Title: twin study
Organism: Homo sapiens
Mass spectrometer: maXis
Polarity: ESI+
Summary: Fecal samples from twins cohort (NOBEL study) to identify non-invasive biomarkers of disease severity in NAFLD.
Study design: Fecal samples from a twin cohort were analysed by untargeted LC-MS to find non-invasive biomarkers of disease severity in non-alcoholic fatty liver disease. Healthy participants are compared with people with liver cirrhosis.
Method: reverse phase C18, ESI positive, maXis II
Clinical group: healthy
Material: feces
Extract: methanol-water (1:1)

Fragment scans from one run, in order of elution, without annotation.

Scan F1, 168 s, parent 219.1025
83.048|6.3
84.958|8.1
141.063|8.1
153.022|5.8
159.077|10.0
160.050|5.5
161.000|6.6
166.051|9.4
169.066|10.0
172.989|5.5
174.065|6.6
180.975|8.1
183.078|7.3
184.081|11.8
186.081|6.3
189.090|13.9
194.058|6.6
195.056|6.8
196.052|12.3
198.015|8.9
198.074|10.2
198.961|5.5
199.032|5.5
201.055|6.6
201.091|23.6
215.132|5.8
217.125|6.0
219.102|100.0

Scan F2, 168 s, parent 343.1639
115.072|10.8
165.088|5.0
193.038|17.6
197.076|7.2
202.063|7.2
212.088|11.3
216.046|13.5
233.158|9.9
246.040|10.8
252.091|6.8
258.999|8.1
265.175|5.0
288.065|12.6
297.155|9.5
303.298|8.1
327.107|9.5
341.146|13.5
341.189|6.3
341.219|9.5
343.159|100.0

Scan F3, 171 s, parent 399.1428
97.027|100.0
122.063|67.5
163.028|54.0
201.138|62.1
214.144|73.0
215.002|64.8
226.105|48.6
230.099|37.8
231.035|70.3
233.117|64.8
259.085|64.8
262.092|51.3
280.062|94.6
281.040|62.1
326.194|56.8
359.113|51.3
362.178|83.8
382.025|62.1
382.244|51.3
397.076|48.6

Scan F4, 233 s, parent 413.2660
95.088|8.8
122.998|10.2
129.055|15.1
168.089|13.2
185.136|15.1
194.081|5.4
196.905|8.8
196.994|11.7
200.030|15.6
207.096|10.2
223.091|13.7
266.110|15.1
346.887|6.8
366.223|9.3
381.120|14.6
413.261|100.0

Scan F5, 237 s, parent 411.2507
174.042|3.6
189.044|7.6
193.086|7.6
201.004|6.0
205.000|5.6
264.143|10.3
297.957|6.3
323.128|7.3
331.208|6.0
348.916|5.3
363.942|6.0
364.214|11.6
411.246|100.0

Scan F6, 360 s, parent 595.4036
169.053|4.7
171.034|5.3
289.123|3.0
317.182|66.5
318.181|13.3
319.197|6.4
335.190|100.0
336.191|15.8
353.211|4.3
358.196|3.6
414.286|3.4

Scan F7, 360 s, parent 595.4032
95.042|5.1
109.101|4.8
120.085|3.7
124.083|5.5
169.010|6.8
187.028|4.0
245.113|7.7
263.165|4.6
295.157|4.8
301.201|8.1
317.178|49.8
318.192|4.6
319.158|8.6
319.191|8.6
323.198|3.5
335.191|100.0
336.188|15.4
336.291|3.5
339.199|5.7
353.203|6.8
371.094|4.2
454.242|4.2
574.503|3.5
593.394|3.5
593.495|3.5

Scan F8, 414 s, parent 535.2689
80.953|2.1
243.082|2.2
271.110|2.4
296.119|2.7
299.060|2.0
372.152|2.2
373.143|2.8
389.176|4.3
390.179|5.4
401.173|2.2
403.192|2.2
404.201|2.1
405.212|6.1
417.167|3.5
419.222|11.5
420.232|2.5
433.206|4.5
433.240|4.0
434.229|1.9
435.255|5.8
436.267|2.6
447.213|12.8
462.235|1.9
463.241|2.3
463.275|1.9
507.279|6.4
533.431|1.9
535.270|100.0

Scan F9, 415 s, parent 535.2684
302.164|1.7
373.158|1.8
375.170|2.9
388.167|2.1
389.171|2.9
390.184|3.4
403.186|1.9
404.209|1.8
405.206|4.4
407.231|3.3
417.193|2.5
418.185|2.8
419.224|8.3
421.234|1.8
433.210|2.8
433.235|3.9
433.266|1.9
434.237|1.7
435.255|6.0
437.272|1.9
447.217|8.1
448.225|2.6
461.228|1.8
493.240|1.7
507.272|2.0
508.286|2.3
520.256|2.1
535.268|100.0

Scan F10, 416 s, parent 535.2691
197.079|2.9
220.106|1.9
261.144|2.1
311.140|1.8
349.150|2.2
360.163|2.0
377.196|1.8
389.178|3.0
391.187|2.7
393.204|2.2
404.203|2.8
405.203|6.8
406.214|5.3
419.177|4.8
419.225|3.4
420.233|3.6
422.237|2.0
433.296|2.1
434.251|1.8
435.259|4.3
436.269|2.3
447.214|4.9
449.204|1.8
449.238|2.2
462.237|2.3
463.252|2.1
507.285|4.5
535.271|100.0

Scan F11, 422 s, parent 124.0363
81.065|36.8
124.035|100.0

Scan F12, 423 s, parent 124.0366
83.060|26.6
112.038|15.3
124.036|100.0

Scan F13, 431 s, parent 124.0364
81.065|20.9
95.060|20.9
119.015|25.4
124.039|100.0

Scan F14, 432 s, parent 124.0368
83.060|5.5
124.037|100.0

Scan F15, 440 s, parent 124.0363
108.517|32.4
124.035|100.0

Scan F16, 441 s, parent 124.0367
100.946|49.3
124.034|100.0

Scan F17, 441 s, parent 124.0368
97.011|20.5
124.036|100.0

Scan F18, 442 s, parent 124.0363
123.019|12.2
123.079|28.5
123.095|19.9
124.033|37.8
124.086|100.0

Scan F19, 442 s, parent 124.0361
99.005|15.0
107.060|11.2
124.037|100.0

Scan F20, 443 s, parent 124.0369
123.054|19.4
123.083|13.4
124.037|43.5
124.088|100.0

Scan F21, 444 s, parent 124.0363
83.059|79.3
124.033|100.0

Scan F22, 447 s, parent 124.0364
84.032|14.7
107.063|20.6
124.039|100.0

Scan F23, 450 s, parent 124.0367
83.058|25.0
124.036|100.0

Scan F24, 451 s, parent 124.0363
123.017|4.3
123.066|7.9
123.088|7.9
124.038|60.6
124.087|100.0

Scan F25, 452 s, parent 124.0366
89.998|30.6
97.027|17.1
124.035|100.0

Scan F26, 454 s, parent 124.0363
88.006|29.1
96.063|23.3
124.034|100.0

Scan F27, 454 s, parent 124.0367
82.022|5.2
124.037|100.0

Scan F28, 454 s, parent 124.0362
83.062|13.5
94.071|16.3
124.035|100.0

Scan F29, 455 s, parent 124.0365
97.012|21.2
124.036|100.0

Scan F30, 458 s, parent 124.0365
83.058|49.0
107.056|57.1
124.036|100.0

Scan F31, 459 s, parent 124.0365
83.057|9.8
124.034|100.0

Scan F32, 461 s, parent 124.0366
106.016|24.1
115.020|22.2
124.035|100.0

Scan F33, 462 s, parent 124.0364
123.069|4.9
123.094|13.5
124.022|6.4
124.040|19.3
124.087|100.0

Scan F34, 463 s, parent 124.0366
90.004|38.8
124.034|100.0

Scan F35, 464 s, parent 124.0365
83.062|25.7
115.966|11.2
124.038|100.0

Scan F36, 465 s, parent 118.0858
94.947|23.7
118.087|100.0

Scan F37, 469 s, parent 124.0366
123.093|14.1
124.037|19.0
124.087|100.0

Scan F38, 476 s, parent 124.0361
83.061|40.4
124.037|100.0

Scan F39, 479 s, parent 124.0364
83.065|10.9
124.039|100.0

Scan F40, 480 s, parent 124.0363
88.004|26.8
97.061|18.7
98.060|23.6
122.027|17.9
124.036|100.0

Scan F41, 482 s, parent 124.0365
83.061|36.5
124.035|100.0

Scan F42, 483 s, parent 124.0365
83.055|100.0

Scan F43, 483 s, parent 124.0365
107.014|32.5
124.036|100.0

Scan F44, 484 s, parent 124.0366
83.071|32.6
89.007|31.6
124.036|100.0

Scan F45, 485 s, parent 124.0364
98.007|14.7
124.037|100.0

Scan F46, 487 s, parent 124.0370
83.059|8.6
124.037|100.0

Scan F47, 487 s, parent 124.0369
123.089|7.4
124.039|15.8
124.065|8.5
124.087|100.0

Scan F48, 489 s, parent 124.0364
107.061|18.6
124.036|100.0

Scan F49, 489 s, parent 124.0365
83.063|16.1
124.036|100.0

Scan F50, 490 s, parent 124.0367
83.061|8.6
84.056|14.0
107.064|15.6
121.006|17.2
124.036|100.0

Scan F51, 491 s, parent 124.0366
83.060|16.3
84.054|20.0
108.070|14.1
124.036|100.0
